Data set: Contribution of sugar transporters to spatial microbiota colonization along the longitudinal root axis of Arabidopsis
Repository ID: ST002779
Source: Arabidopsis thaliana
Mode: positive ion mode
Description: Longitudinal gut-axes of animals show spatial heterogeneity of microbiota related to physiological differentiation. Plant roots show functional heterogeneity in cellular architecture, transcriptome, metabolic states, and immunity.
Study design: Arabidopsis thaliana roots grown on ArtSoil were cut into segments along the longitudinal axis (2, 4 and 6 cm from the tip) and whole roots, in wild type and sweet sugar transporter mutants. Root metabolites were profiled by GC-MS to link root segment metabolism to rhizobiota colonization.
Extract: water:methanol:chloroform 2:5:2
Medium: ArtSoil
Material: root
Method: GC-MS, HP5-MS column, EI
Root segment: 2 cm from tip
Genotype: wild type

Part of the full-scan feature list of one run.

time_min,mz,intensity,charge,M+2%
14.78,73.045,9.0e4,1,-
14.78,319.148,6.6e4,1,14
14.78,205.101,2.7e4,1,-
14.78,217.100,2.0e4,1,-
14.89,147.062,1.4e5,1,-
14.89,129.069,2.3e4,1,-
14.89,117.033,2.1e4,1,-
14.89,149.050,2.0e4,-,-
14.89,319.149,1.8e5,1,13
14.89,73.045,1.6e5,1,-
14.89,217.101,9.7e4,1,9
14.89,205.101,6.5e4,1,9
14.89,157.064,3.5e4,1,7
14.89,307.148,2.0e4,1,14
14.98,73.045,3.3e5,1,-
14.98,147.062,1.9e5,1,-
14.98,217.100,1.3e5,-,-
14.98,191.086,7.2e4,1,9
14.98,204.094,6.7e4,1,9
14.98,218.106,5.4e4,-,-
14.98,129.068,4.3e4,-,-
14.98,103.054,3.8e4,1,-
14.98,149.048,3.3e4,-,-
14.98,451.205,3.0e4,1,21
14.98,291.118,2.6e4,1,-
14.98,243.111,2.6e4,-,-
14.98,435.174,2.5e4,1,20
14.98,319.144,2.0e4,1,15
14.98,129.032,2.0e4,-,-
14.98,189.072,1.9e4,-,-
15.00,281.043,1.2e5,1,17
15.00,503.093,6.1e4,1,36
15.00,221.078,4.6e4,1,12
15.00,341.008,4.2e4,1,23
15.00,355.059,3.9e4,1,24
15.00,415.024,2.5e4,1,26
15.00,207.027,2.2e4,1,15
15.01,429.076,5.2e4,1,29
15.22,204.094,5.3e4,1,8
15.22,191.086,3.4e4,1,8
15.31,293.184,2.1e4,1,7
15.33,117.033,3.3e4,1,6
15.43,292.125,3.2e4,1,12
15.43,217.100,2.0e4,1,10
15.46,221.078,2.3e4,1,14
15.51,117.034,7.4e5,1,4
15.51,313.248,4.6e5,1,6
15.51,75.025,3.6e5,-,-
15.51,73.045,3.2e5,1,-
15.51,129.033,3.0e5,1,-
15.51,145.064,6.4e4,1,-
15.51,131.047,5.9e4,-,-
15.51,331.257,4.8e4,1,6
15.51,132.056,4.5e4,-,-
15.51,328.270,4.3e4,1,7
15.51,201.125,3.6e4,1,6
15.51,185.094,2.9e4,1,-
15.51,69.068,2.6e4,1,-
15.51,76.025,2.5e4,-,-
15.51,143.049,2.5e4,1,-
15.51,285.216,2.4e4,1,-
15.51,95.083,2.3e4,1,-
15.51,81.068,2.1e4,-,-
15.51,67.053,2.1e4,1,-
15.51,61.009,1.9e4,1,6
15.51,133.062,1.9e4,-,-
15.87,258.110,1.2e5,-,-
15.87,73.045,7.0e4,-,-
15.87,159.063,4.5e4,1,-
15.87,243.087,3.6e4,1,6
15.87,259.110,2.9e4,-,-
16.12,305.134,2.6e5,1,13
16.12,217.102,2.1e5,1,8
16.12,318.141,1.4e5,-,-
16.12,191.087,1.1e5,1,8
16.12,319.145,5.7e4,-,-
16.12,265.103,5.0e4,1,14
16.12,432.188,3.8e4,-,-
16.12,204.094,3.5e4,-,-
16.12,433.193,3.1e4,1,16
16.12,320.142,2.4e4,1,6
16.12,129.067,2.0e4,1,-
16.12,73.045,2.1e5,1,-
16.12,147.062,1.6e5,1,-
16.12,149.050,2.4e4,-,-
16.12,133.044,2.0e4,1,10
16.14,221.079,5.8e4,1,13
16.14,355.061,1.6e5,1,23
16.14,281.044,7.2e4,1,17
16.14,429.078,2.6e4,1,29
16.14,341.010,2.5e4,1,24
16.14,207.028,2.2e4,-,-
16.14,503.094,1.9e4,1,37
16.29,73.045,5.9e4,1,-
16.29,361.159,3.7e4,1,16
16.56,221.080,2.3e4,-,-
16.76,117.035,3.0e4,1,4
16.76,129.034,2.6e4,1,20
16.76,339.264,2.1e4,1,7
16.79,79.047,3.6e4,-,-
16.81,79.041,2.7e4,-,-
16.86,357.163,2.5e4,1,13
16.93,117.035,3.3e5,1,4
16.93,341.281,1.9e5,1,7
16.93,75.025,1.7e5,1,5
16.93,73.046,1.3e5,1,-
16.93,129.035,1.3e5,1,-
16.93,145.065,3.1e4,1,-
16.93,356.304,2.8e4,1,-
16.93,359.291,2.5e4,1,9
16.93,131.049,2.3e4,-,-
16.93,201.127,1.9e4,1,-
16.94,132.057,2.1e4,-,-
16.97,299.065,3.8e4,1,15
16.97,342.142,3.1e4,-,-
16.97,210.996,2.3e4,1,9
16.97,315.096,2.3e4,1,-
16.97,227.027,2.3e4,1,10
17.17,429.081,1.5e5,1,29
17.17,355.063,1.2e5,1,22
17.17,73.046,9.1e4,1,-
17.17,221.080,6.4e4,1,13
17.17,281.046,6.2e4,1,17
17.17,341.012,3.6e4,1,23
17.17,207.029,2.9e4,1,15
17.80,73.046,4.7e4,1,-
17.80,387.134,3.1e4,1,20
17.80,299.066,2.4e4,1,13
18.12,429.080,1.2e5,1,28
18.12,281.046,1.1e5,1,16
18.12,73.046,1.1e5,1,-
18.12,355.063,9.7e4,1,22
18.12,147.063,9.5e4,1,-
18.12,221.080,7.5e4,1,13
18.12,503.097,6.3e4,1,35
18.12,341.011,4.1e4,1,23
18.12,207.029,3.6e4,1,14
19.01,355.063,1.6e5,1,21
19.01,281.046,1.1e5,1,17
19.01,73.046,1.0e5,1,-
19.01,147.063,9.3e4,1,-
19.01,221.080,8.5e4,1,12
19.01,503.097,4.7e4,1,36
19.01,295.097,2.2e4,1,16
19.01,429.080,8.5e4,1,29
19.01,207.029,4.2e4,1,14
19.01,341.012,3.7e4,1,23
19.84,143.051,5.2e4,1,-
19.84,203.086,2.9e4,-,-
19.84,361.164,4.7e6,1,17
19.84,73.046,1.7e6,1,-
19.84,217.104,1.2e6,1,9
19.84,437.197,1.1e6,1,23
19.84,169.066,6.9e5,1,5
19.84,147.064,6.5e5,1,-
19.84,271.114,5.4e5,1,10
19.84,243.119,3.6e5,1,-
19.84,451.210,2.7e5,1,20
19.84,319.152,2.5e5,1,14
19.84,129.070,2.1e5,1,-
19.84,191.089,1.9e5,1,8
19.84,103.056,1.5e5,1,4
19.84,331.152,1.4e5,1,18
19.84,129.035,1.4e5,1,24
19.84,75.030,1.2e5,-,-
19.84,362.324,1.2e5,-,-
19.84,149.050,1.2e5,-,-
19.84,257.098,1.0e5,1,27
19.84,230.111,1.0e5,-,-
19.84,189.073,9.5e4,1,-
19.84,204.096,8.7e4,-,-
19.84,450.203,7.7e4,-,-
19.84,157.066,7.0e4,1,11
19.84,245.107,6.9e4,-,-
19.84,117.035,6.6e4,1,-
19.84,229.104,6.4e4,-,-
19.84,347.146,6.1e4,1,17
19.84,205.101,6.0e4,-,-
19.84,133.012,5.5e4,-,-
19.84,365.160,4.9e4,1,10
19.84,215.088,4.7e4,1,-
19.84,133.044,4.7e4,1,-
19.84,155.071,4.5e4,-,-
19.84,305.137,4.4e4,-,-
19.84,345.131,4.4e4,1,-
19.84,231.104,4.2e4,-,-
19.84,291.121,3.3e4,-,-
19.84,81.033,3.0e4,1,-
19.84,69.032,2.9e4,1,-
19.84,435.180,2.9e4,-,-
19.84,227.124,2.7e4,-,-
19.84,183.048,2.5e4,1,28
19.84,306.141,2.3e4,-,-
19.84,241.103,2.1e4,-,-
19.84,293.134,2.0e4,1,-
19.84,109.028,2.0e4,1,40
19.84,89.040,1.9e4,1,-
19.84,317.138,1.9e4,-,-
19.85,355.064,1.7e5,1,23
19.85,429.082,1.5e5,1,29
19.85,221.082,1.4e5,1,13
19.85,281.047,1.2e5,1,17
19.85,207.030,6.4e4,-,-
19.85,341.013,4.5e4,1,23
19.85,503.099,4.0e4,1,36
19.85,295.100,3.2e4,1,19
19.85,415.031,1.9e4,1,30
20.46,361.160,1.6e5,1,15
20.46,73.045,6.4e4,1,-
20.46,191.087,5.8e4,1,8
20.46,217.102,2.7e4,1,10
20.63,355.061,9.0e4,1,22
20.63,429.078,8.4e4,1,29
20.63,281.045,7.8e4,1,18
20.63,73.045,7.0e4,1,-
20.63,221.079,6.1e4,1,13
20.63,503.095,3.4e4,1,37
20.63,341.010,3.0e4,1,24
21.36,281.045,6.1e4,1,18
21.36,355.063,6.1e4,1,23
21.36,429.080,5.0e4,1,29
21.36,73.046,4.8e4,1,-
21.36,221.080,4.1e4,1,13
21.36,341.012,2.3e4,1,27
21.36,503.097,2.2e4,1,37
21.88,204.097,2.8e5,1,8
21.88,73.046,8.4e4,1,-
21.88,191.089,4.1e4,1,10
21.88,217.103,3.8e4,1,11
22.04,355.064,4.9e4,1,24
22.04,429.081,4.2e4,1,31
22.04,221.081,3.4e4,1,12
22.07,73.046,6.4e4,1,-
22.07,361.162,5.2e4,1,16
22.07,217.100,1.8e4,1,10
22.75,221.081,2.2e4,1,14
22.75,355.064,3.2e4,1,24
22.75,429.082,2.8e4,1,31
23.17,382.352,2.5e4,1,5
23.36,83.084,3.7e4,1,-
23.36,394.350,3.5e4,1,5
23.36,255.205,2.7e4,1,-
23.36,129.070,2.5e4,-,-
23.36,81.068,1.9e4,1,-
23.36,484.399,3.0e4,1,12
23.55,355.063,2.2e4,1,24
23.55,429.080,2.0e4,1,29
23.74,396.369,1.6e5,1,6
23.74,357.345,1.0e5,1,4
23.74,129.071,9.6e4,1,-
23.74,486.417,8.1e4,1,11
23.74,95.084,4.2e4,1,-
23.74,105.068,3.8e4,-,-
23.74,81.069,3.7e4,1,-
23.74,119.083,3.5e4,-,-
23.74,107.084,3.5e4,-,-
23.74,255.206,3.5e4,1,-
23.74,91.053,3.0e4,-,-
23.74,161.129,2.6e4,-,-
23.74,93.068,2.4e4,-,-
23.74,109.099,2.4e4,1,-
23.74,160.121,2.2e4,-,-
23.74,143.084,2.0e4,-,-
23.74,471.394,1.9e4,1,12
23.75,73.046,7.8e4,1,-
23.75,381.345,5.6e4,1,5
23.75,145.099,4.1e4,-,-
23.75,121.099,3.8e4,-,-
23.75,79.048,3.2e4,-,-
23.75,356.337,2.9e4,-,-
23.75,159.114,2.9e4,-,-
23.75,133.098,2.8e4,-,-
23.75,147.112,2.8e4,-,-
23.75,131.082,2.5e4,-,-
23.75,135.114,2.1e4,-,-
23.75,163.145,2.0e4,1,-
23.75,275.268,2.0e4,1,3
23.75,69.069,1.9e4,1,-
